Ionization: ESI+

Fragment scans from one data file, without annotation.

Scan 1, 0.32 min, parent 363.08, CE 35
#MZ,RelativeIntensity
345.26,100
318.93,75
346.35,55
362.77,55
339.78,38
344.32,29
304.75,21
291.07,20
336.93,18
353.93,18
319.86,18
309.77,17
303.06,17
317.74,16
321.71,15
353.12,15
359.91,14
336.05,13
335.07,13
249.85,13
122.88,13
338.90,12

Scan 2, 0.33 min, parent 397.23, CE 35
#MZ,RelativeIntensity
355.86,100
379.17,84
373.75,71
320.90,50
378.24,47
380.08,36
353.66,25
354.72,25
373.11,21
352.73,21
327.20,20
351.88,17
386.57,17
388.09,16
323.08,16
368.87,15
279.02,15
334.05,15
339.25,15
370.96,14
337.21,14
325.86,13

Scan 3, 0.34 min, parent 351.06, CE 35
#MZ,RelativeIntensity
333.23,100
274.98,73
350.83,72
327.93,71
310.00,64
332.31,61
306.50,44
341.67,42
307.92,37
325.85,28
278.77,28
272.98,26
293.09,25
243.20,25
210.16,23
276.69,22
135.90,19
334.29,19
340.23,19
327.11,18
191.01,17
307.22,17

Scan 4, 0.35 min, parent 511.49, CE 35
#MZ,RelativeIntensity
494.14,100
502.63,20
273.49,17
295.48,15
251.61,14
317.51,11
229.48,11
221.13,8
450.32,7
265.06,5
339.53,5
361.70,5
353.08,4
243.06,4
207.42,4
383.46,4
177.07,4
449.70,4
492.71,4
250.99,4
199.10,3
309.32,2

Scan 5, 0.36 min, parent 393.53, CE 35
#MZ,RelativeIntensity
375.04,100
369.75,52
376.18,39
302.76,33
384.04,25
393.86,22
366.76,19
352.17,18
350.13,18
322.09,18
349.03,17
351.38,17
333.29,16
319.19,15
281.20,14
335.60,14
336.90,14
304.03,14
334.64,13
320.79,13
387.55,12
364.63,12

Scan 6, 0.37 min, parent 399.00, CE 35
#MZ,RelativeIntensity
380.36,100
381.27,58
354.86,30
326.25,28
140.07,26
338.30,24
358.01,19
399.11,17
335.31,17
324.15,15
341.83,15
389.05,15
372.38,15
375.66,14
382.24,14
321.06,14
339.28,13
354.06,12
241.05,11
258.12,11
334.18,11
253.56,11

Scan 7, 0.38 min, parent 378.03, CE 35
#MZ,RelativeIntensity
234.10,100
302.30,80
371.18,70
360.17,65
193.10,57
333.84,29
377.87,28
359.27,27
184.04,24
293.23,24
202.03,24
304.33,19
123.03,17
361.18,15
322.05,14
265.73,14
317.92,14
334.84,14
258.43,13
337.10,13
308.83,11
367.97,11

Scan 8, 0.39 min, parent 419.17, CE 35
#MZ,RelativeIntensity
401.23,100
395.70,62
376.02,55
402.19,52
418.90,36
274.45,35
399.08,24
329.07,24
377.88,23
148.93,21
400.42,21
409.55,19
358.29,18
377.24,18
275.06,18
347.21,18
355.08,17
351.35,15
216.06,15
348.14,14
373.96,14
345.55,14

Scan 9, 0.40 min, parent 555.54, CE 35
#MZ,RelativeIntensity
538.27,100
537.19,35
273.53,26
295.58,23
494.01,22
317.54,19
251.50,18
221.05,13
229.60,10
207.45,9
427.79,8
265.05,8
339.46,8
471.59,7
405.69,7
397.03,7
541.16,6
176.95,6
513.92,6
341.31,6
480.88,6
404.46,6

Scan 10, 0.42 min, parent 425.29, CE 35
#MZ,RelativeIntensity
407.33,100
413.72,54
425.03,50
383.98,45
401.67,45
381.94,38
406.36,30
334.83,26
416.09,26
408.28,26
367.27,25
366.17,22
399.84,19
351.89,17
409.37,17
381.09,17
397.13,16
413.05,15
365.21,15
333.47,15
362.97,15
382.72,14

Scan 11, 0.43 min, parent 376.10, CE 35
#MZ,RelativeIntensity
358.11,100
331.90,100
375.86,70
352.73,63
359.16,38
330.82,37
257.71,33
334.81,32
349.82,32
303.62,27
208.89,26
348.82,25
347.64,23
332.82,22
333.80,22
363.48,19
134.88,19
314.16,16
306.50,16
351.08,16
175.99,16
319.22,15

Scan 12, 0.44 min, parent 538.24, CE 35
#MZ,RelativeIntensity
520.97,100
520.03,76
300.70,41
281.01,37
298.79,37
282.23,28
283.12,27
299.82,25
338.32,10
297.96,10
351.21,9
417.08,9
379.28,7
416.22,6
528.79,5
350.25,5
519.22,5
522.01,5
377.77,4
538.41,4
463.88,4
496.95,4

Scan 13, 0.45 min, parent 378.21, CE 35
#MZ,RelativeIntensity
234.18,100
302.20,63
193.07,58
371.25,50
293.18,26
360.15,10
122.88,10
184.19,9
202.08,8
304.20,8
333.90,7
377.88,6
284.14,5
361.21,5
336.79,5
332.94,5
354.92,4
369.11,4
321.68,4
324.29,3
334.75,3
303.22,3

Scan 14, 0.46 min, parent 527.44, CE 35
#MZ,RelativeIntensity
340.22,100
341.30,56
509.07,39
509.94,26
517.97,18
485.90,11
527.83,6
483.29,5
302.32,4
503.17,4
391.22,4
459.73,4
441.48,3
518.99,3
501.78,3
342.63,3
512.61,3
361.44,3
514.11,3
467.01,3
323.19,3
338.22,3

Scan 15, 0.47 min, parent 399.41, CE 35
#MZ,RelativeIntensity
381.32,100
390.08,51
382.22,45
358.00,27
375.76,24
339.16,18
356.21,17
341.21,15
354.13,14
343.17,14
234.11,14
281.31,14
307.19,13
380.65,13
327.15,12
355.10,12
340.23,12
309.15,11
336.15,11
241.11,10
325.12,10
343.97,9

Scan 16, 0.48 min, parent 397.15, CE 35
#MZ,RelativeIntensity
397.02,100
379.26,98
378.42,65
369.89,45
320.85,44
388.05,43
356.07,38
373.96,35
336.26,33
380.21,29
371.64,29
355.45,22
354.07,21
323.11,21
271.18,20
368.20,20
225.03,19
278.90,19
337.60,19
182.97,19
239.77,18
368.99,17

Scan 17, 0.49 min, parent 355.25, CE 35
#MZ,RelativeIntensity
284.89,100
331.71,88
266.96,45
327.05,36
337.08,35
354.89,33
311.32,29
314.00,27
301.18,18
349.67,14
332.86,13
269.03,13
312.91,11
339.23,11
337.96,8
282.80,8
309.89,8
318.74,7
299.01,7
327.89,6
295.14,6
291.08,6

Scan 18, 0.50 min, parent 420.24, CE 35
#MZ,RelativeIntensity
408.80,100
403.07,36
402.02,35
378.80,15
419.85,12
396.51,12
219.97,11
411.24,10
359.95,9
364.18,7
355.96,6
291.22,5
293.02,5
376.10,5
304.02,4
338.00,4
329.82,4
351.95,4
410.03,4
361.11,4
274.14,4
363.46,4

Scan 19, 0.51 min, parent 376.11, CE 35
#MZ,RelativeIntensity
358.18,100
375.91,97
331.84,93
352.88,53
357.48,53
359.09,50
333.04,36
366.80,33
347.69,31
330.68,28
335.00,24
320.14,23
374.00,22
311.82,22
350.81,21
257.86,20
303.30,19
264.21,18
286.09,18
302.08,16
304.02,16
334.18,16

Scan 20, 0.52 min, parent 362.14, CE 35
#MZ,RelativeIntensity
302.30,100
317.84,58
298.27,52
344.20,38
234.19,26
345.41,26
316.83,23
333.90,23
338.21,20
338.97,19
343.34,18
234.83,17
335.01,15
319.03,15
352.95,14
288.75,12
194.98,12
304.20,10
303.40,9
281.30,9
320.97,8
243.12,8

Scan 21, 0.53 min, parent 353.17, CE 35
#MZ,RelativeIntensity
329.83,100
312.04,26
347.34,17
352.93,14
335.22,12
347.94,7
308.91,5
282.26,5
326.41,4
343.21,4
309.88,3
311.03,3
345.09,3
334.29,3
283.38,3
275.11,3
330.75,2
325.09,2
327.66,2
346.10,2

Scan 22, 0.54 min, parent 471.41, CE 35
#MZ,RelativeIntensity
324.25,100
202.05,78
302.24,45
331.32,41
453.05,20
184.10,19
462.33,14
305.22,11
471.08,7
447.69,7
454.16,7
415.43,6
429.79,6
426.59,6
283.71,5
145.04,4
411.48,4
170.06,4
409.52,3
357.12,3
352.80,3
455.18,3

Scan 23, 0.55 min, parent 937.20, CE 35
#MZ,RelativeIntensity
919.48,100
920.75,73
922.07,60
748.59,22
868.60,22
845.43,17
927.32,14
714.91,14
869.38,14
646.52,12
386.40,12
736.44,11
718.36,11
759.32,9
893.30,9
479.95,8
882.71,8
907.79,7
922.70,7
549.24,6
561.20,6
577.44,6

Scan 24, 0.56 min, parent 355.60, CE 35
#MZ,RelativeIntensity
284.99,100
331.79,66
326.86,46
337.08,45
267.04,36
313.97,28
301.09,24
311.15,20
285.99,18
338.23,13
349.71,13
332.74,12
345.96,11
310.24,9
355.97,9
339.16,9
327.94,9
340.07,8
328.81,8
331.19,8
277.08,8
269.00,8

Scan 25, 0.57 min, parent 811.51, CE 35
#MZ,RelativeIntensity
796.13,100
628.14,35
793.79,26
575.32,25
732.05,17
697.02,17
725.33,16
752.09,15
734.40,12
797.91,11
746.63,10
691.92,9
738.87,9
800.03,8
372.58,7
259.23,7
556.68,7
730.18,7
574.17,7
802.06,7
782.72,7
375.31,7

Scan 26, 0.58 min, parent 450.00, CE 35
#MZ,RelativeIntensity
431.36,100
432.39,84
450.09,34
441.08,24
342.62,20
437.93,18
426.85,17
440.14,17
408.92,17
424.75,16
404.70,15
405.56,14
443.48,14
435.10,14
433.39,13
390.61,12
377.08,12
337.23,12
389.57,12
213.27,11
423.72,9
359.94,9

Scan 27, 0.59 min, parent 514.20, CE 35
#MZ,RelativeIntensity
495.43,100
496.32,89
504.73,49
469.53,41
497.38,41
501.96,28
513.82,26
505.45,19
441.17,18
452.68,17
327.34,17
442.89,15
437.74,14
378.29,13
358.02,12
490.59,12
498.11,12
257.43,11
276.35,11
256.28,11
485.58,11
374.44,11

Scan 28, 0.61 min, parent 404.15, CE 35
#MZ,RelativeIntensity
385.38,100
386.09,89
387.25,53
360.01,51
331.47,46
287.25,38
380.66,38
395.63,29
389.53,27
404.46,26
332.19,23
313.63,23
321.99,21
397.79,18
394.76,17
348.11,16
375.70,16
376.98,15
362.88,15
334.11,15
309.76,14
285.43,13

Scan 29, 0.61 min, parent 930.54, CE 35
#MZ,RelativeIntensity
858.92,100
854.80,67
693.14,41
845.68,41
886.52,38
918.75,33
915.21,32
617.95,31
840.28,28
863.01,24
889.06,22
741.27,22
868.17,22
738.62,21
912.61,21
439.55,19
581.63,18
804.89,18
688.39,17
675.12,15
913.42,15
456.81,14

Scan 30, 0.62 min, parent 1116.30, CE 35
#MZ,RelativeIntensity
1103.59,100
1100.32,47
1044.05,31
1099.23,24
942.97,21
965.26,18
845.36,15
1053.84,13
964.35,12
932.23,12
959.49,11
1102.13,11
1040.63,11
966.83,10
1104.25,9
664.72,8
878.50,8
983.54,7
1004.36,7
932.96,7
1096.76,7
934.66,7

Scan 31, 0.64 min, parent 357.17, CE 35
#MZ,RelativeIntensity
339.22,100
346.69,72
338.40,71
333.76,69
315.94,66
356.80,66
334.66,65
286.97,52
269.02,50
340.26,48
313.04,46
313.99,40
312.17,35
316.88,35
284.99,29
328.99,28
330.93,27
170.02,26
300.92,26
301.94,25
187.06,23
330.03,21

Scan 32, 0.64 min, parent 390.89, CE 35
#MZ,RelativeIntensity
373.18,100
372.19,94
390.76,37
346.05,32
347.01,32
364.84,27
271.06,24
381.01,20
326.41,19
366.73,19
367.79,19
334.23,17
271.99,16
349.85,16
330.25,14
348.98,14
365.80,13
316.98,12
300.03,12
318.34,12
315.05,11
301.90,10

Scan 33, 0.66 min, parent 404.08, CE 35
#MZ,RelativeIntensity
385.16,100
386.17,80
387.22,35
331.20,32
394.71,30
342.39,27
380.63,25
359.40,23
377.27,21
363.04,20
360.22,18
315.08,17
264.99,17
365.16,15
332.25,14
376.13,14
344.01,14
290.18,13
378.85,12
340.14,11
326.24,11
330.01,10

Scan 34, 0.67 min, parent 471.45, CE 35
#MZ,RelativeIntensity
324.23,100
201.96,85
331.19,44
302.27,42
184.06,11
415.43,6
453.11,6
284.20,5
161.96,5
305.20,3
462.19,3
144.92,3
454.29,3
169.92,2

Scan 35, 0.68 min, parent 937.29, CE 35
#MZ,RelativeIntensity
922.94,100
919.13,71
868.44,67
924.80,57
892.77,48
585.39,36
797.18,34
864.76,32
858.86,32
423.36,25
818.32,23
542.41,21
814.92,21
614.27,21
825.91,18
791.09,18
780.36,17
714.63,16
878.56,16
859.74,15
739.58,15
706.33,15

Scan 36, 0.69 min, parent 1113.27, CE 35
#MZ,RelativeIntensity
959.07,100
1094.93,65
1096.24,58
966.84,50
960.19,50
1045.95,46
951.34,37
758.54,35
1036.37,32
1048.68,28
1049.54,22
999.23,21
1038.12,21
947.49,20
837.07,19
932.68,18
601.68,18
888.45,18
1033.45,17
716.61,16
909.72,16
938.73,15

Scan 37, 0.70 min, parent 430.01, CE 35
#MZ,RelativeIntensity
216.14,100
412.22,64
358.75,60
341.04,41
365.21,38
411.32,36
359.66,34
420.55,33
342.05,25
421.19,21
429.88,20
358.07,19
388.86,18
265.14,18
406.62,16
413.28,15
356.07,15
401.83,13
414.60,13
366.21,12
370.29,12
294.06,11

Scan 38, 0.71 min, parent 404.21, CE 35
#MZ,RelativeIntensity
403.92,100
386.12,79
387.15,36
380.78,34
359.74,32
385.24,30
313.82,29
345.60,20
394.30,20
360.64,20
331.93,18
377.15,17
258.77,16
362.99,15
316.07,14
340.19,14
377.89,13
389.22,12
328.20,12
379.61,11
285.20,11
276.90,11

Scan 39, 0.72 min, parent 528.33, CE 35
#MZ,RelativeIntensity
510.46,100
341.13,64
509.43,56
519.19,37
464.12,36
516.56,32
456.74,26
511.33,24
504.48,20
412.49,19
517.90,18
471.01,18
499.82,17
508.17,17
501.18,16
469.22,16
415.59,15
528.53,14
410.18,14
386.47,14
344.21,14
486.77,13

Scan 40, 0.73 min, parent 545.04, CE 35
#MZ,RelativeIntensity
526.54,100
527.50,50
528.51,47
535.48,45
536.26,26
500.63,22
410.15,22
450.78,20
501.62,19
454.37,18
453.35,17
408.85,13
371.82,12
529.49,11
379.56,10
426.05,10
440.38,10
484.63,10
286.21,9
481.20,9
472.33,9
411.25,9

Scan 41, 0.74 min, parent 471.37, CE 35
#MZ,RelativeIntensity
302.21,100
184.03,33
324.21,20
201.97,13
331.31,10
453.32,9
452.71,7
305.29,4
397.50,4
461.75,4
256.34,4
415.14,4
169.68,3
426.19,3
335.22,3
288.04,3
410.26,3
430.10,3
429.42,3
447.66,3
352.33,3
404.86,2

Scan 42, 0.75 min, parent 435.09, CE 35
#MZ,RelativeIntensity
416.77,100
426.12,44
417.56,44
434.91,24
408.78,20
327.83,19
359.28,17
406.76,16
390.56,13
391.88,13
322.24,12
219.99,12
325.83,12
428.14,12
411.79,11
418.37,11
415.82,10
407.87,10
393.82,10
368.80,9
392.81,9
377.54,8

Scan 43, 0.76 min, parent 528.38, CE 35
#MZ,RelativeIntensity
510.03,100
516.57,37
464.05,36
504.62,35
511.12,35
518.67,28
486.80,25
409.76,25
528.77,25
369.62,19
470.86,19
461.25,18
341.32,17
519.58,16
354.14,16
483.08,16
500.18,15
453.86,15
520.18,14
466.06,14
392.07,14
410.57,12

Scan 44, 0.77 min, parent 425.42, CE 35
#MZ,RelativeIntensity
256.15,100
407.25,18
137.90,16
168.08,4
383.99,4
309.05,3
401.84,3
408.31,3
406.62,3
381.79,3
415.84,2
397.01,2

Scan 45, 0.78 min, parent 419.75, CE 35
#MZ,RelativeIntensity
402.27,100
401.21,76
419.82,43
275.05,32
377.83,28
293.11,27
403.44,21
375.81,18
396.23,18
374.48,17
148.82,17
359.24,17
378.94,15
312.42,15
395.52,14
217.88,13
274.44,12
376.70,12
219.07,11
220.06,11
333.32,11
348.58,11

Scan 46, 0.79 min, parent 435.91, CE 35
#MZ,RelativeIntensity
418.30,100
417.41,60
435.75,45
407.74,35
425.70,28
361.45,26
371.62,26
323.09,25
390.89,24
313.80,22
430.02,21
376.18,20
412.59,20
416.71,19
250.22,19
366.79,19
391.89,19
375.34,19
347.51,18
315.09,17
382.26,17
248.05,17

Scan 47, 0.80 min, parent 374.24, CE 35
#MZ,RelativeIntensity
357.32,100
356.14,97
332.85,97
350.81,90
364.79,71
362.37,34
363.62,33
302.11,32
299.66,32
314.27,30
351.89,30
329.89,26
355.35,26
369.92,21
346.92,21
330.97,21
133.26,20
283.92,20
297.63,20
372.48,19
354.42,19
247.90,18

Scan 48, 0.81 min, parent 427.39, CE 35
#MZ,RelativeIntensity
258.18,100
139.98,17
409.15,5
123.05,4
382.31,3

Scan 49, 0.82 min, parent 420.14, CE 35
#MZ,RelativeIntensity
402.32,100
401.54,67
410.94,47
403.32,35
378.98,31
396.84,31
220.13,19
293.12,17
405.80,15
377.17,14
406.61,14
344.55,14
347.89,13
274.83,12
379.73,12
361.19,11
359.69,11
362.09,11
346.04,11
375.34,11
312.44,11
149.02,10

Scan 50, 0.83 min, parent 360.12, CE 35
#MZ,RelativeIntensity
342.20,100
336.63,45
360.18,37
319.91,35
316.30,35
302.00,33
233.82,32
318.89,31
317.04,30
314.94,27
343.14,24
285.75,23
337.73,23
271.61,21
296.19,20
350.74,20
283.87,19
334.91,19
348.72,18
242.62,17
253.78,16
341.48,16

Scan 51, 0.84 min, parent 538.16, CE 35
#MZ,RelativeIntensity
519.92,100
280.99,23
299.82,22
338.31,21
282.07,21
298.74,21
350.32,10
364.46,8
537.77,6
416.16,6
520.96,4
522.15,4
493.60,3
479.39,3
529.62,3
349.63,2
445.52,2
458.11,2

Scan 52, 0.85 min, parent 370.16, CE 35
#MZ,RelativeIntensity
327.03,100
352.19,76
351.32,69
309.17,63
310.22,51
327.98,46
370.39,41
343.38,35
328.87,30
326.01,30
329.82,28
347.69,28
365.72,27
297.05,26
345.93,25
299.96,22
311.44,17
346.96,17
280.05,16
296.06,13
267.32,13
289.05,11

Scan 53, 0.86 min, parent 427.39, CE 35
#MZ,RelativeIntensity
258.17,100
140.05,19
122.89,4
382.37,3
409.27,3

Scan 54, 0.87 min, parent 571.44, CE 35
#MZ,RelativeIntensity
371.23,100
201.97,9
324.24,7
331.23,6
402.21,6
397.29,4
284.35,3
453.29,3

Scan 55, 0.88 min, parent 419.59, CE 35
#MZ,RelativeIntensity
402.26,100
401.21,91
293.18,43
377.29,40
395.55,38
274.85,38
403.27,38
378.02,33
356.19,23
419.87,22
410.02,20
227.05,19
348.01,18
358.84,18
311.58,17
299.40,16
392.24,16
347.02,15
410.72,13
382.92,13
283.14,12
361.25,12

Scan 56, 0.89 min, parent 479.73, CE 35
#MZ,RelativeIntensity
462.31,100
461.25,86
426.37,40
394.19,35
463.25,34
335.09,18
443.28,14
352.68,14
479.70,14
410.78,12
418.29,12
434.91,12
419.44,11
334.27,11
252.13,10
367.22,10
349.10,10
421.02,10
436.04,9
173.08,8
387.02,8
193.10,8

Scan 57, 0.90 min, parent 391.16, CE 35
#MZ,RelativeIntensity
373.29,100
372.34,68
334.93,33
349.98,30
367.67,29
374.47,25
346.95,23
363.15,22
320.07,22
348.12,21
314.26,17
300.72,17
315.16,17
332.84,16
271.12,15
349.03,14
381.98,13
380.63,13
330.07,12
148.99,12
352.60,12
256.12,12

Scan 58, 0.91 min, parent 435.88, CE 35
#MZ,RelativeIntensity
417.32,100
418.33,99
375.40,44
426.08,36
234.16,32
429.63,26
412.30,24
392.17,21
370.41,20
394.68,19
416.18,18
371.47,18
347.25,18
409.28,17
316.33,17
408.19,16
372.43,16
250.35,15
377.38,15
367.40,15
379.25,14
306.20,13

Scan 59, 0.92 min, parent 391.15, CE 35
#MZ,RelativeIntensity
373.27,100
390.78,54
372.36,50
350.17,27
374.03,24
374.70,22
381.97,21
367.38,21
348.03,20
376.68,18
349.13,18
318.62,18
332.08,16
330.57,16
306.12,16
191.03,15
153.87,15
234.95,15
364.74,15
279.17,15
365.87,14
362.88,14

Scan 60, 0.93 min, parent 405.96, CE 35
#MZ,RelativeIntensity
387.19,100
388.23,66
406.14,31
345.01,27
362.36,18
346.12,18
398.93,17
282.38,15
364.13,15
378.39,15
361.55,14
317.73,13
334.03,12
347.25,12
295.89,11
396.68,11
395.47,10
389.23,10
350.07,9
277.31,9
288.37,9
293.23,9

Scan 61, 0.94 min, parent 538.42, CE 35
#MZ,RelativeIntensity
338.23,100
298.12,10
520.39,8
521.13,6
364.30,5
420.39,3
522.93,2
281.14,2

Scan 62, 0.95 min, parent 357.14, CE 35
#MZ,RelativeIntensity
286.98,100
339.19,89
333.68,54
316.06,32
334.75,31
313.12,25
269.04,22
285.00,21
311.88,20
315.22,20
303.03,20
329.19,19
356.87,18
297.43,18
341.25,17
267.05,16
285.80,15
338.05,14
313.92,14
327.91,13
283.16,13
300.50,13

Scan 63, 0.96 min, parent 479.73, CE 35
#MZ,RelativeIntensity
462.37,100
461.21,64
394.29,64
470.26,28
422.93,27
463.24,26
438.07,25
352.83,19
349.36,15
408.78,15
365.05,14
412.54,12
436.94,11
366.12,10
309.12,9
293.24,9
335.23,8
308.36,8
438.87,8
358.67,8
451.07,8
356.98,8
